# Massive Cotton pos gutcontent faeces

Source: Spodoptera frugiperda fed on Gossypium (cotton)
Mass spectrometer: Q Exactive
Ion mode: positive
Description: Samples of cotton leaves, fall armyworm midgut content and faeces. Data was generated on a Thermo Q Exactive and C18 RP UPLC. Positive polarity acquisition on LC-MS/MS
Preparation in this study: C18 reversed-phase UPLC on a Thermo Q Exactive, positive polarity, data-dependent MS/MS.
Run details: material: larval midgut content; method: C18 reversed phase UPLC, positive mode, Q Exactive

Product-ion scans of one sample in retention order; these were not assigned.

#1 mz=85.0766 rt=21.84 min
above 70% of base peak:
85.0766
10-30%:
68.0502,58.0659
below 10%:
65.9602

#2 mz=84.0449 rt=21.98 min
above 70% of base peak:
84.0450
30-70%:
57.0535,56.0502
below 10%:
67.0297

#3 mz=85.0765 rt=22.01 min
above 70% of base peak:
85.0766
10-30%:
68.0501,58.0658
below 10%:
73.9381

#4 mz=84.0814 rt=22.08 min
above 70% of base peak:
57.0535,56.0502

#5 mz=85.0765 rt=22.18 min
above 70% of base peak:
85.0766
10-30%:
68.0501,58.0658

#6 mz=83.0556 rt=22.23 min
above 70% of base peak:
57.0535,56.0502
below 10%:
67.0298

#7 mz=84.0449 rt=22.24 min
above 70% of base peak:
84.0450
30-70%:
57.0535,56.0502
below 10%:
67.0297

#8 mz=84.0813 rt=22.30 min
above 70% of base peak:
57.0536,56.0502

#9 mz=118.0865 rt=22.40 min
above 70% of base peak:
118.0866
10-30%:
91.0296
below 10%:
59.0736,95.0496,58.0295,104.8493,112.0876

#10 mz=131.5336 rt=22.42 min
above 70% of base peak:
88.0048
30-70%:
78.9996
10-30%:
115.9643
below 10%:
97.0102,105.0452,116.9720,111.0205,97.0799,85.9675

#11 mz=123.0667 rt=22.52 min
above 70% of base peak:
82.0532
30-70%:
123.0669
10-30%:
81.0453
below 10%:
96.0560,54.0345,96.0642,95.0609

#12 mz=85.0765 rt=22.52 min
above 70% of base peak:
85.0766
10-30%:
68.0502,58.0658
below 10%:
56.0502,74.9960

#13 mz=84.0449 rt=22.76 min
above 70% of base peak:
84.0450
30-70%:
57.0536,56.0502
below 10%:
67.0296

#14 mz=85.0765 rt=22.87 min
above 70% of base peak:
85.0766
10-30%:
58.0659,68.0501
below 10%:
55.9533

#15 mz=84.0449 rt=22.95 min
above 70% of base peak:
84.0450
30-70%:
57.0535,56.0502

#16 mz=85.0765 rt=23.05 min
above 70% of base peak:
85.0766
10-30%:
58.0659,68.0501
below 10%:
56.0503,76.9557

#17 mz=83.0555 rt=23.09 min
above 70% of base peak:
57.0535,56.0502
below 10%:
67.0297

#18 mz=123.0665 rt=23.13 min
above 70% of base peak:
82.0531
30-70%:
123.0669
10-30%:
81.0453
below 10%:
96.0561,95.0608,54.0346,96.0642

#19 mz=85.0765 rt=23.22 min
above 70% of base peak:
85.0766
10-30%:
58.0658,68.0501

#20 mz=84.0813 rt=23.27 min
above 70% of base peak:
57.0535,56.0502

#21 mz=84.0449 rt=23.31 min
above 70% of base peak:
84.0450
30-70%:
57.0535,56.0502
below 10%:
67.0297

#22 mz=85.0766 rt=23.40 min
above 70% of base peak:
85.0766
10-30%:
68.0501,58.0658

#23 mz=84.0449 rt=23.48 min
above 70% of base peak:
84.0450
30-70%:
57.0535,56.0502
below 10%:
67.0297

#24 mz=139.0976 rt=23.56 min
above 70% of base peak:
139.0979
30-70%:
122.0716
10-30%:
97.0765,107.0608,97.0640,113.9639
below 10%:
98.0717,56.0501,81.0453,112.0508

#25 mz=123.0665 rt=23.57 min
above 70% of base peak:
82.0532
30-70%:
123.0668
10-30%:
81.0453
below 10%:
96.0642,96.0561,95.0609,54.0346,80.0499,68.0502

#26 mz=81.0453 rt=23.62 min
above 70% of base peak:
54.0345
30-70%:
81.0453
below 10%:
57.2440,72.7898,71.3374

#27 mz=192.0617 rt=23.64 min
above 70% of base peak:
128.0195
30-70%:
110.0091
10-30%:
151.0354,82.0144
below 10%:
146.0299,100.0248,68.9828,86.9932

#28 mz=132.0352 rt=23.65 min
above 70% of base peak:
88.0048,89.0025
30-70%:
78.9996
10-30%:
115.9643,79.9972,117.9596
below 10%:
97.0102,111.0207,98.0078,79.0186

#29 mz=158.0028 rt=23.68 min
above 70% of base peak:
125.0027,106.9924
10-30%:
97.0081,148.0185,78.9976,130.0081
below 10%:
158.0029

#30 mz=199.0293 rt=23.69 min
above 70% of base peak:
158.0029,106.9923
30-70%:
125.0027
10-30%:
176.0134
below 10%:
78.9975,130.0081,116.9765

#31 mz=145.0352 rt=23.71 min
above 70% of base peak:
122.0195
30-70%:
121.9664
10-30%:
104.0091
below 10%:
145.0353,103.9561,62.9297

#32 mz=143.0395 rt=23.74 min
above 70% of base peak:
120.0238
10-30%:
102.0133,143.0396
below 10%:
118.9674,97.0079,130.9664,78.9977,60.9870,119.9679,60.9584

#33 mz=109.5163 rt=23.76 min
above 70% of base peak:
77.9994
30-70%:
87.0046
10-30%:
88.0048
below 10%:
78.9996

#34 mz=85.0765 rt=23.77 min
above 70% of base peak:
85.0766
10-30%:
68.0501
below 10%:
56.0502,57.0454,57.0536

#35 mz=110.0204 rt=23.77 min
above 70% of base peak:
77.9994
30-70%:
87.0046

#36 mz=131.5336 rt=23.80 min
above 70% of base peak:
88.0048,122.0194
10-30%:
99.0037,78.9996,115.9643,104.0092,79.0184,97.0102,80.9933
below 10%:
116.9721

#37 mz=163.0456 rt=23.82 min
above 70% of base peak:
140.0298,163.0458
10-30%:
122.0194
below 10%:
150.0142,148.9772,138.0342,130.9666

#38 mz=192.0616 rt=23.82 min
above 70% of base peak:
128.0195
10-30%:
110.0091,151.0353,146.0299
below 10%:
100.0247,82.0144,118.9842,123.9645,113.9640

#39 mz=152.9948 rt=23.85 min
above 70% of base peak:
89.0025
30-70%:
112.0183,111.9687,130.0169
10-30%:
79.9973,98.0077,70.9425,117.9598,100.0143,88.0048

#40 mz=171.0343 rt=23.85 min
above 70% of base peak:
130.0081
30-70%:
148.0185
10-30%:
97.0081,78.9976,120.0238
below 10%:
102.0134,118.9841,89.0715,171.0345,72.0450

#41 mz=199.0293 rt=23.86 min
above 70% of base peak:
158.0029,106.9923
30-70%:
125.0027
10-30%:
176.0134
below 10%:
78.9976,116.9763,97.0080,130.0079,74.0969

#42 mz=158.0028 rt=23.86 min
above 70% of base peak:
125.0027,106.9923
10-30%:
97.0081,78.9976
below 10%:
148.0185,130.0080,158.0028

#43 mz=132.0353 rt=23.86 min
above 70% of base peak:
122.0194
30-70%:
88.0048,99.0036
10-30%:
89.0025,104.0090
below 10%:
78.9995,80.9933,88.0237,98.0076,115.9643

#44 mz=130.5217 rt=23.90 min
above 70% of base peak:
97.0080
30-70%:
78.9976,120.0238
10-30%:
89.9403,85.0074,82.0530,126.9719,77.9993
below 10%:
87.0045,71.9299

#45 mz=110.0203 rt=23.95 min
above 70% of base peak:
77.9993
30-70%:
87.0046
below 10%:
68.9941,72.9378

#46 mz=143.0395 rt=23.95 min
above 70% of base peak:
120.0238
10-30%:
102.0134,138.0341
below 10%:
78.9976,60.9871,143.0398,122.0195,130.9662,101.0714,97.0078

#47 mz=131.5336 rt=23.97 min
above 70% of base peak:
122.0195,88.0048
30-70%:
99.0037
10-30%:
78.9996,88.0237,104.0091,79.0184,115.9642
below 10%:
80.9932,97.0098

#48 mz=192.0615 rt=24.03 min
above 70% of base peak:
128.0195
30-70%:
110.0091
10-30%:
146.0299,151.0353,168.9401
below 10%:
100.0248,113.9641,82.0144,86.9932,109.9034

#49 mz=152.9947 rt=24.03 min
above 70% of base peak:
89.0025,111.9687
30-70%:
130.0171,70.9424,112.0183
10-30%:
129.9790,102.0222,79.9972,112.0065,98.0076

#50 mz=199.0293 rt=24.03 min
above 70% of base peak:
158.0029,106.9923
30-70%:
125.0027
10-30%:
176.0134
below 10%:
78.9975,74.0971,97.0081,130.0079,116.9766

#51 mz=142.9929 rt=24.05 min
above 70% of base peak:
120.0238
10-30%:
102.0135,97.0080
below 10%:
138.0344,60.9872,101.0713,122.0192,117.9916,78.9977,130.9667

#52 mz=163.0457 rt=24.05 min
above 70% of base peak:
140.0298,163.0458
10-30%:
122.0195
below 10%:
150.0143,130.9665,148.9771,138.0341

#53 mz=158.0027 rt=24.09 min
above 70% of base peak:
125.0027,106.9924
10-30%:
97.0080,78.9976
below 10%:
148.0185,158.0029,130.0081

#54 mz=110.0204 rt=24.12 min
above 70% of base peak:
77.9994,87.0046
below 10%:
72.9378

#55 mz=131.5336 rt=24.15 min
above 70% of base peak:
122.0195,88.0048
30-70%:
99.0038
10-30%:
88.0238,104.0091,79.0185
below 10%:
80.9933,78.9998,115.9645,97.0100

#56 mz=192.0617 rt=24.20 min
above 70% of base peak:
128.0195
30-70%:
110.0090
10-30%:
168.9401,146.0299,113.9640
below 10%:
151.0350,82.0144,109.9034,150.9300,148.9772

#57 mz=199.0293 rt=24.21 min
above 70% of base peak:
158.0029,106.9923,125.0027
30-70%:
176.0134
10-30%:
74.0970
below 10%:
78.9976,97.0080,100.0762,113.9639,126.9556

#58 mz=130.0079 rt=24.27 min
above 70% of base peak:
97.0081
30-70%:
78.9976,120.0238
10-30%:
130.0080
below 10%:
102.0134,87.0157

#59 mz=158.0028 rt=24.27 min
above 70% of base peak:
125.0027,106.9923
10-30%:
97.0080,78.9976
below 10%:
158.0029,148.0187

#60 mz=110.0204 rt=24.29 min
above 70% of base peak:
77.9994,87.0046
below 10%:
72.9377

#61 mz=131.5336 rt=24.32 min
above 70% of base peak:
122.0195
30-70%:
88.0048,99.0038
10-30%:
88.0236,104.0092
below 10%:
79.0184,80.9932,78.9996,89.9403,97.0076

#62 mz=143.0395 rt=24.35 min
above 70% of base peak:
120.0238
10-30%:
102.0134
below 10%:
138.0341,101.0713,97.0080,130.9664,71.9299,122.0191,143.0395,132.0036

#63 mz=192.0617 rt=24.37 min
above 70% of base peak:
128.0194
30-70%:
168.9401
10-30%:
110.0090,146.0299,109.9034,113.9640,150.9296,166.9875
below 10%:
82.0143,169.0344

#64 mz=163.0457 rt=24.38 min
above 70% of base peak:
140.0298,163.0457
10-30%:
122.0194
below 10%:
89.0603,57.0705,150.0142,138.0343

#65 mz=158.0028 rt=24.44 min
above 70% of base peak:
125.0028
30-70%:
106.9924
10-30%:
97.0081,78.9976
below 10%:
158.0031,148.0185

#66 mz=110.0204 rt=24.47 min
above 70% of base peak:
77.9994,87.0046

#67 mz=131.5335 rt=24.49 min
above 70% of base peak:
122.0195
30-70%:
88.0048,99.0037
10-30%:
104.0091
below 10%:
89.9404,78.9995,80.9933,107.9508,115.9644,71.9300

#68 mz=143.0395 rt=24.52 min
above 70% of base peak:
120.0238
10-30%:
102.0134,97.0081,101.0714
below 10%:
138.0343,78.9977,130.9665,122.0194,143.0395,79.9900

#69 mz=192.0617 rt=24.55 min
above 70% of base peak:
128.0195
30-70%:
168.9402
10-30%:
110.0090,150.9294,109.9034,113.9639,146.0297
below 10%:
169.0348,100.0248,82.0144

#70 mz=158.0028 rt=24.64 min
above 70% of base peak:
125.0028,106.9924
10-30%:
97.0081
below 10%:
78.9976,158.0030

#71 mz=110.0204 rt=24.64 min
above 70% of base peak:
77.9994,87.0046

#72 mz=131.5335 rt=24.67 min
above 70% of base peak:
122.0196
30-70%:
99.0037
10-30%:
88.0048,104.0092
below 10%:
80.9933,107.9509,71.9301,90.9039,85.0766,89.9405

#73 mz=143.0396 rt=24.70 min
above 70% of base peak:
120.0239
10-30%:
101.0712,102.0133,97.0081
below 10%:
91.9923,98.0561,119.9877

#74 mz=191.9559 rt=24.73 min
above 70% of base peak:
128.0194
30-70%:
168.9402,110.0090
10-30%:
150.9296,109.9034,169.0349,113.9639
below 10%:
146.0297,100.0247,82.0143

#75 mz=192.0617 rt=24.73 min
above 70% of base peak:
128.0195
30-70%:
168.9402,110.0090
10-30%:
150.9297,109.9034,113.9639,146.0298
below 10%:
169.0347,123.9643,82.0143

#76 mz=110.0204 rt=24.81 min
above 70% of base peak:
77.9994,87.0046

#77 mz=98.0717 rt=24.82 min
above 70% of base peak:
87.0046
30-70%:
77.9994
10-30%:
98.0717,57.0454,56.9655
below 10%:
72.9376,90.9482,70.0658

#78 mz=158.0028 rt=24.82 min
above 70% of base peak:
125.0028,106.9924
10-30%:
97.0081,78.9977
below 10%:
111.9686,158.0029

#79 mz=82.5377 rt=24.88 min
above 70% of base peak:
71.0298
30-70%:
62.0245
10-30%:
56.0502

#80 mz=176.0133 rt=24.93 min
above 70% of base peak:
125.0027,106.9924
30-70%:
158.0029
10-30%:
176.0134,97.0080,78.9976
below 10%:
148.0184,166.0290,118.0864,116.9765

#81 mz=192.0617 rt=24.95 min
above 70% of base peak:
128.0194
10-30%:
110.0092,168.9400,146.0297,169.0346,150.9296
below 10%:
109.9035,120.0237,148.9767,113.9638

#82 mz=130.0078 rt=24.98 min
above 70% of base peak:
97.0081
30-70%:
78.9976
10-30%:
120.0238,130.0080
below 10%:
102.0134,125.0026,68.9527

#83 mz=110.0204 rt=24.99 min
above 70% of base peak:
87.0046,77.9994

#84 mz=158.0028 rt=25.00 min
above 70% of base peak:
125.0027,106.9923
10-30%:
97.0081,78.9976,111.9687
below 10%:
158.0030
